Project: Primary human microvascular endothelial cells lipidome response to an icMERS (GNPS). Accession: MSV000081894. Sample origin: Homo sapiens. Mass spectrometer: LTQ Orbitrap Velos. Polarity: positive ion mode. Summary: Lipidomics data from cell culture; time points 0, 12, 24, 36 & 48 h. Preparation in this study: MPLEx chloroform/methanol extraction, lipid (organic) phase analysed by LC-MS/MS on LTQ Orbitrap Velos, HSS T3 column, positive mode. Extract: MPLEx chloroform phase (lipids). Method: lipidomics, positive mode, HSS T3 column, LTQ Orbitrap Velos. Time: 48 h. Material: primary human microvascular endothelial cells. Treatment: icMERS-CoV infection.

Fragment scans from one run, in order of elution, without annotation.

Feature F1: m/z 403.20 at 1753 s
[149.043,32];[217.145,85];[263.228,25];[291.176,49];[329.276,124];[346.405,90];[347.176,1000];[348.247,21];[357.327,31];[367.320,36];
[384.407,148];[385.320,435]

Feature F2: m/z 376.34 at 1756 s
[110.126,46];[123.141,50];[151.179,65];[250.204,1000];[251.134,41];[293.305,235];[302.283,128];[320.114,130];[321.133,911];[341.309,126];
[348.392,48];[357.688,42];[358.380,503];[359.294,623]

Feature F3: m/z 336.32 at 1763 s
[97.065,74];[111.122,60];[152.188,69];[180.177,58];[184.192,47];[192.236,59];[220.202,65];[222.185,47];[224.226,53];[226.225,46];
[240.243,53];[301.267,357];[318.367,310];[319.302,1000]

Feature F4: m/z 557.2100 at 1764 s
[183.219,100];[340.011,134];[445.303,29];[475.429,21];[483.197,32];[497.532,22];[499.530,38];[501.393,93];[521.420,37];[538.588,86];
[540.006,1000];[540.650,21];[548.818,35]

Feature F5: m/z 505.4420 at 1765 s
[281.175,300];[351.272,42];[393.314,1000];[487.444,108];[488.367,74];[496.856,24]

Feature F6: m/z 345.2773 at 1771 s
[149.134,31];[173.085,55];[201.132,1000];[217.196,21];[219.138,113];[233.245,51];[243.157,70];[251.142,87];[289.081,63];[327.311,106]

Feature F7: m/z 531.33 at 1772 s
[419.287,92];[446.394,76];[457.399,20];[473.400,53];[474.374,107];[475.302,1000];[513.458,235];[514.447,32]

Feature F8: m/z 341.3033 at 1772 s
[81.108,204];[83.106,120];[97.128,319];[109.137,280];[123.136,236];[137.143,123];[215.220,34];[228.290,87];[267.273,543];[285.281,1000];
[285.888,37];[296.296,40];[313.368,37];[323.395,418]

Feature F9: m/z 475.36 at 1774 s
[195.138,61];[196.141,41];[305.093,36];[306.096,104];[307.099,93];[325.309,168];[326.313,108];[361.155,66];[362.159,374];[363.162,571];
[365.177,34];[417.370,52];[418.221,314];[419.224,1000]

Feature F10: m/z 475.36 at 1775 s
[325.344,43];[326.316,25];[332.203,26];[417.441,63];[418.296,340];[419.231,1000];[420.001,29];[457.739,220];[458.357,955]

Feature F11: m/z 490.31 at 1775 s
[206.162,82];[233.153,80];[234.156,143];[235.159,56];[251.164,99];[252.167,200];[253.170,100];[309.278,348];[322.126,54];[377.187,398];
[378.190,1000];[433.250,99];[434.253,672];[490.311,95]

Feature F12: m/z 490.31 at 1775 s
[309.342,55];[378.269,51];[433.417,109];[434.261,602];[455.314,33];[471.737,34];[472.554,177];[473.358,1000]

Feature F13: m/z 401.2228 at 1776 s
[95.085,7];[109.101,6];[175.111,8];[177.127,9];[289.098,11];[300.326,6];[311.293,14];[312.296,6];[345.161,250];[365.319,16];
[383.330,53];[401.223,1000]

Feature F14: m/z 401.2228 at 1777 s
[217.162,32];[233.237,58];[257.217,48];[271.238,33];[275.240,33];[311.388,61];[327.405,31];[341.356,33];[345.211,1000];[346.291,63];
[355.407,37];[365.348,145];[383.357,714];[384.400,45]

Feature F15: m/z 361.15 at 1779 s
[123.117,21];[191.106,22];[251.046,104];[263.046,451];[305.093,1000];[307.109,92];[319.108,96]

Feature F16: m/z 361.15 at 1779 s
[109.124,20];[123.068,26];[149.108,20];[151.131,27];[207.151,21];[263.142,121];[277.264,21];[305.085,1000];[306.107,51];[307.112,105];
[319.134,122];[343.297,161];[344.271,29]

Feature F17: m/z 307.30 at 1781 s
[95.104,84];[123.165,123];[125.166,63];[137.091,84];[139.129,68];[149.160,58];[163.199,86];[167.132,62];[179.212,54];[191.179,121];
[219.187,83];[233.285,77];[251.081,359];[289.263,1000]

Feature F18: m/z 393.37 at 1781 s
[95.085,260];[97.101,147];[109.101,667];[111.116,134];[123.117,458];[137.132,250];[149.132,104];[151.148,334];[165.163,105];[281.244,191];
[335.329,145];[351.361,172];[376.259,180];[393.366,1000]

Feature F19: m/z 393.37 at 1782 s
[95.116,50];[109.119,131];[149.161,53];[151.146,207];[165.172,74];[191.195,98];[193.220,78];[233.204,85];[281.223,118];[335.356,209];
[337.320,67];[357.361,121];[375.387,1000];[376.299,669]

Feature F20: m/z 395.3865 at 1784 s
[95.085,396];[97.101,560];[109.101,1000];[111.116,638];[123.117,732];[125.132,247];[127.111,155];[137.132,487];[149.132,250];[151.148,638];
[165.163,255];[177.163,110];[191.179,230];[193.195,134]

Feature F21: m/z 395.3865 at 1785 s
[95.082,376];[97.117,387];[109.086,844];[111.126,406];[123.114,679];[125.108,435];[137.115,583];[151.144,1000];[165.124,604];[191.174,390];
[193.185,704];[233.204,363];[359.399,784];[377.348,954]

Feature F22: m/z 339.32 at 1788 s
[95.103,62];[109.091,92];[121.155,36];[135.165,58];[137.126,60];[149.178,55];[165.196,40];[227.232,31];[255.150,36];[265.311,49];
[283.125,114];[293.279,39];[303.326,380];[321.363,1000]

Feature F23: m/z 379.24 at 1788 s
[123.117,28];[251.081,101];[308.151,1000];[309.159,57];[321.159,68];[322.162,33];[361.227,28];[379.237,563]

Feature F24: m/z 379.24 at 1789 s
[95.111,38];[109.072,59];[123.125,124];[151.111,59];[179.128,43];[207.239,41];[308.127,310];[309.111,64];[319.394,44];[321.270,60];
[323.326,84];[343.343,79];[361.272,1000];[362.265,56]

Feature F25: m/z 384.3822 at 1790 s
[85.120,32];[209.106,22];[254.256,34];[300.351,198];[310.346,22];[324.363,77];[328.240,23];[348.273,46];[354.428,26];[356.420,93];
[366.375,1000];[367.337,180]

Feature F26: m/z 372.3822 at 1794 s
[246.239,37];[253.218,61];[288.155,71];[296.321,825];[300.361,342];[309.284,39];[311.275,175];[312.352,45];[316.161,101];[317.320,39];
[327.288,37];[354.402,1000];[355.288,356];[356.172,125]

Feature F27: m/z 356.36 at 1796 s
[97.100,23];[234.157,18];[282.315,21];[295.299,490];[296.328,30];[300.166,30];[300.326,25];[308.332,19];[310.345,24];[326.341,57];
[337.365,26];[338.349,236];[338.375,312];[356.357,1000]

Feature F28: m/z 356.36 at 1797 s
[244.266,30];[268.289,25];[295.354,392];[300.284,53];[301.229,35];[311.300,21];[314.379,30];[324.381,23];[338.410,1000]

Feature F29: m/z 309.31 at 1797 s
[95.120,129];[109.081,238];[111.149,166];[123.126,265];[125.106,150];[179.207,116];[207.223,117];[211.210,158];[225.156,193];[239.221,114];
[251.241,307];[273.320,105];[291.280,1000];[293.308,226]

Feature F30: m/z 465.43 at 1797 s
[95.085,140];[97.101,123];[109.101,336];[111.080,77];[111.116,139];[123.116,252];[137.132,168];[140.143,83];[151.148,263];[163.148,102];
[165.163,85];[191.179,78];[429.407,185];[447.419,1000]

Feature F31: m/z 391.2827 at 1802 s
[71.059,121];[113.105,266];[141.087,109];[149.029,1000];[167.014,196];[233.025,199];[261.116,157];[279.110,854];[289.130,115];[293.298,55];
[307.228,88];[333.309,74];[335.255,99];[373.311,353]

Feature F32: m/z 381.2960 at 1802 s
[95.074,59];[111.130,68];[123.147,156];[137.176,84];[165.172,57];[237.251,51];[265.301,51];[279.341,57];[307.334,60];[321.331,50];
[323.340,55];[325.310,232];[338.400,98];[363.398,1000]

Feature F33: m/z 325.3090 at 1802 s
[95.085,817];[97.101,683];[109.101,1000];[111.117,780];[121.101,413];[123.116,783];[135.080,472];[135.117,333];[137.132,384];[149.132,479];
[151.148,299];[163.148,342];[289.289,457];[307.298,800]

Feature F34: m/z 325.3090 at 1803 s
[123.094,51];[137.124,42];[171.154,43];[185.136,81];[199.176,91];[213.150,102];[227.217,112];[241.235,148];[255.223,130];[267.225,43];
[269.218,159];[283.353,42];[289.269,176];[307.259,1000]

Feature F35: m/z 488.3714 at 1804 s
[135.080,164];[149.096,178];[163.148,125];[165.163,87];[177.091,104];[191.143,158];[195.138,113];[205.158,494];[209.153,233];[215.143,122];
[233.153,1000];[251.164,905];[345.205,161];[453.335,87]

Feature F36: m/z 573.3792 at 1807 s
[286.327,272];[461.408,175];[471.533,23];[485.420,51];[499.459,24];[513.510,47];[515.470,113];[516.518,24];[517.418,110];[531.419,34];
[537.586,67];[538.535,22];[555.442,1000];[556.404,97]

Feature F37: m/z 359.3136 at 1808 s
[149.105,57];[191.101,232];[201.092,31];[205.156,44];[215.266,25];[219.237,28];[233.267,31];[237.233,23];[261.232,26];[275.207,65];
[285.288,26];[303.215,68];[341.309,1000];[342.423,147]

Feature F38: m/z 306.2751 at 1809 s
[96.125,82];[152.077,97];[166.189,154];[179.184,153];[218.160,109];[245.126,93];[250.173,411];[251.079,645];[263.101,132];[264.244,127];
[270.295,101];[288.313,1000];[289.204,590];[290.213,83]

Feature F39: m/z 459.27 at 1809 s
[291.078,25];[347.140,297];[402.226,126];[403.200,1000]

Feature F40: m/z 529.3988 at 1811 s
[211.052,67];[267.114,164];[361.155,88];[417.218,1000];[473.280,887]

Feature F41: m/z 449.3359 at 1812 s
[123.090,60];[151.179,44];[165.195,55];[191.207,36];[305.193,33];[373.351,41];[375.423,48];[376.288,37];[389.332,105];[391.339,127];
[393.238,120];[403.402,47];[413.475,138];[431.396,1000]

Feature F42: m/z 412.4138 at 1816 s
[113.096,26];[171.005,125];[189.015,228];[301.140,1000];[312.289,21];[355.275,49];[356.230,97];[394.400,60];[412.414,438]

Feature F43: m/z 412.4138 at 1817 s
[170.958,73];[189.015,34];[301.099,1000];[312.330,57];[343.273,46];[352.324,85];[355.286,66];[356.262,255];[357.364,87];[367.302,31];
[377.290,48];[385.229,42];[394.396,651];[395.317,959]

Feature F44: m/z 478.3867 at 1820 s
[272.334,72];[283.312,66];[391.342,86];[418.440,60];[420.399,80];[422.382,85];[423.355,105];[433.469,126];[442.432,80];[443.433,130];
[459.491,165];[460.466,993];[461.381,1000];[462.502,74]

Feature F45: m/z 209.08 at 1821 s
[149.012,957];[163.182,42];[165.207,24];[167.053,583];[190.164,55];[191.106,1000]

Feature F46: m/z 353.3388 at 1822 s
[95.085,705];[97.101,492];[107.085,206];[109.101,1000];[111.116,357];[121.101,309];[123.117,613];[135.116,232];[137.132,330];[149.132,298];
[151.148,268];[163.147,131];[165.163,136];[353.339,281]

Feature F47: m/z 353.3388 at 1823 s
[109.090,142];[123.073,108];[125.080,85];[151.165,121];[165.175,79];[167.131,56];[191.146,115];[193.185,79];[295.124,60];[297.181,111];
[309.212,55];[317.319,297];[335.326,1000];[336.323,158]

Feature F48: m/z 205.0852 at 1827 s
[135.147,335];[149.093,1000];[151.175,28];[177.225,181];[187.191,170]

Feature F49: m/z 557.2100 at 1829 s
[183.135,105];[339.967,78];[497.377,25];[499.393,28];[500.298,45];[501.263,115];[521.455,23];[538.401,57];[539.929,1000];[548.966,30]

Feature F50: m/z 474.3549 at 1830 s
[325.357,162];[331.201,30];[362.313,23];[418.224,422];[456.658,107];[457.335,1000]

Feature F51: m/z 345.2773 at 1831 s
[121.028,15];[135.080,8];[149.059,18];[165.164,10];[173.096,44];[177.091,16];[187.112,10];[201.127,362];[209.153,9];[219.137,35];
[233.153,9];[243.174,18];[289.098,43];[345.278,1000]

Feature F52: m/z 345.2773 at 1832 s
[149.093,48];[173.169,62];[191.185,29];[201.154,1000];[205.187,43];[209.177,24];[217.229,41];[219.153,105];[233.232,76];[243.249,97];
[251.158,103];[261.175,29];[289.094,89];[327.220,127]

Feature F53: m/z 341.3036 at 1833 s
[83.103,154];[97.101,331];[109.115,250];[111.131,184];[125.145,54];[151.139,77];[165.178,61];[170.173,52];[179.179,32];[193.209,35];
[228.220,61];[267.258,433];[285.288,1000];[323.370,205]

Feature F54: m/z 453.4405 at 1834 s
[191.194,63];[205.238,69];[233.281,206];[327.194,94];[341.308,54];[383.403,72];[393.416,123];[397.318,106];[407.417,60];[417.379,121];
[425.419,72];[435.428,1000];[436.410,312];[438.481,61]

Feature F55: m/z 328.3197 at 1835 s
[71.915,36];[212.246,59];[253.025,25];[254.200,38];[272.288,42];[273.183,27];[282.329,39];[283.184,21];[298.320,1000];[299.342,37];
[310.342,829];[311.295,240]

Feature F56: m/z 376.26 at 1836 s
[99.051,109];[109.069,67];[123.136,72];[157.128,125];[207.114,74];[293.154,345];[302.280,138];[320.317,205];[321.133,1000];[333.163,71];
[341.297,154];[357.327,100];[358.321,982];[359.284,996]

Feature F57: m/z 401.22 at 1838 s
[95.085,5];[175.111,8];[345.161,122];[365.320,26];[383.330,57];[401.223,1000]

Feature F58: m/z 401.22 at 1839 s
[175.181,48];[189.175,32];[201.230,30];[203.228,31];[243.238,27];[253.246,31];[257.209,47];[271.209,59];[275.233,33];[345.172,1000];
[346.184,38];[355.284,66];[365.356,469];[383.377,780]

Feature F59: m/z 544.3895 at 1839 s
[123.116,141];[154.121,143];[227.082,187];[227.197,151];[350.261,137];[389.193,134];[390.189,210];[390.335,125];[401.222,1000];[431.201,225];
[432.205,579];[432.228,564];[457.285,461];[488.302,535]

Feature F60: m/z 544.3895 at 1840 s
[431.308,207];[432.348,130];[439.477,85];[457.290,576];[481.439,84];[484.372,77];[486.568,97];[487.390,139];[488.337,1000];[508.735,84];
[509.400,108];[525.533,115];[526.487,708];[527.410,233]
